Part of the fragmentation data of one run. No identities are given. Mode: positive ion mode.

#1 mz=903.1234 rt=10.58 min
187.1236:3 239.0876:3 901.4979:3 903.1266:100

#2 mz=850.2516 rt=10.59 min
149.0448:8 223.0644:16 225.0455:4 266.9989:5 281.0527:12 285.0083:16 297.0816:8 298.0842:4 299.0618:30 300.0635:6 301.0574:4 341.0186:11 342.0165:5 355.0698:100 356.0698:31 357.0681:17 359.0302:22 360.0307:10 361.0240:5 371.1011:40 372.1026:19 373.0968:7 415.0396:4 429.0892:20 430.0891:7 431.0854:6 445.1219:11 446.1180:5

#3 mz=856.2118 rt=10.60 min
73.0487:5 149.0456:5 167.0581:5 223.0640:15 281.0490:8 286.0049:6 287.0096:6 299.0621:9 300.0641:14 301.0610:11 341.0153:6 355.0707:42 356.0709:35 357.0692:48 358.0680:20 359.0298:12 359.0652:6 360.0299:5 361.0270:18 371.1046:15 372.1015:8 373.0987:13 374.1027:6 429.0855:5 430.0905:6 431.0898:11 447.1104:5 856.2100:100

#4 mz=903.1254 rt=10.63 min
237.1088:4 887.9968:7 903.1257:100

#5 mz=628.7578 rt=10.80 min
123.0416:6 157.0844:4 195.1052:5 223.0932:7 237.1057:6 239.1213:5 263.0971:5 321.1702:5 325.1631:4 329.1524:5 447.2964:6 585.5472:5 625.3209:6 625.3929:13 626.3936:6 628.7592:100

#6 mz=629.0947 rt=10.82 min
123.0421:5 123.0777:4 137.0571:4 195.0990:5 209.0809:9 253.1037:4 255.1212:6 293.1360:4 380.2444:4 620.6756:4 625.3938:9 626.3940:8 627.3179:6 629.0920:100

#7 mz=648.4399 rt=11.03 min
177.0911:3 181.0844:3 219.0963:3 237.1127:4 255.1266:3 329.1565:3 645.4970:4 648.4398:100

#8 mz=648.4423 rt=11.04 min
123.0410:2 195.1030:2 197.0804:3 209.0756:3 277.1730:2 389.2508:2 425.2548:2 438.7964:2 648.4418:100

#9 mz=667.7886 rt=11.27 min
117.9584:2 123.0410:2 163.0742:2 174.0652:2 197.0775:2 237.1056:2 279.1220:3 291.1555:2 311.2902:3 312.2947:2 329.1578:2 495.2636:2 665.3977:2 665.4739:2 667.7885:100

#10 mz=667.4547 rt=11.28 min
115.9654:2 123.0416:2 181.0835:3 197.0793:3 237.1035:2 251.1235:2 253.1130:2 295.1216:2 447.2858:2 665.3806:2 667.4512:100

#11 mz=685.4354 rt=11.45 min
685.4353:100

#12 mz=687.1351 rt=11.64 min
123.0381:1 137.0588:2 167.0691:1 181.0868:1 197.0774:2 223.0964:1 245.0736:1 255.1236:1 281.1347:1 447.2943:1 563.3798:1 684.4559:1 684.5930:1 685.3433:2 685.4352:71 687.1347:100

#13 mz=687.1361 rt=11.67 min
90.9748:1 123.0436:3 181.0848:1 221.1168:1 225.1161:1 239.0891:1 253.1005:1 283.1140:1 323.1094:1 438.2850:2 438.7833:1 685.4358:61 685.5505:1 685.5967:2 687.1337:100

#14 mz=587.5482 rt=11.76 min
80.9501:6 132.9872:8 137.0571:13 158.9632:8 181.0849:9 195.0972:6 197.0793:7 211.0931:7 237.1092:8 267.1255:6 295.1494:6 367.1611:6 585.4395:9 587.5451:100

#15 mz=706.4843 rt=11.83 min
123.0426:5 137.0574:3 179.0677:4 184.8888:4 197.0806:5 209.0767:4 211.0872:4 381.1885:4 560.5228:4 641.3677:6 706.4828:100

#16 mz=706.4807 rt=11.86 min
80.9483:2 123.0402:2 132.9894:3 158.9622:2 209.0791:3 211.0953:3 223.0971:2 226.9552:2 283.1156:2 641.3723:4 703.5311:2 706.4846:100

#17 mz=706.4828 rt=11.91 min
123.0443:2 123.1188:1 137.0577:2 209.0771:1 226.9518:2 251.0864:1 255.1169:1 283.1121:1 409.2193:1 467.2408:1 641.3513:1 679.4689:1 703.5363:1 704.5251:1 706.4833:100

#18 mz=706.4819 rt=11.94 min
158.9655:1 239.1287:1 273.1906:1 279.1533:1 315.1929:1 340.1282:1 379.1716:1 445.2804:1 447.2879:1 621.4089:1 703.5156:2 706.4839:100

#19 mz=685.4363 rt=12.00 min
121.0613:5 123.0388:5 137.0582:4 158.9591:5 181.0798:5 209.0773:4 226.9521:10 255.1214:5 683.4323:9 683.6356:7 685.4371:100

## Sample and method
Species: Acinonyx jubatus
Instrument: maXis
Sample: material: feces; method: C18 positive ESI maXis; treatment: original diet (Special Beef); health: healthy
Study: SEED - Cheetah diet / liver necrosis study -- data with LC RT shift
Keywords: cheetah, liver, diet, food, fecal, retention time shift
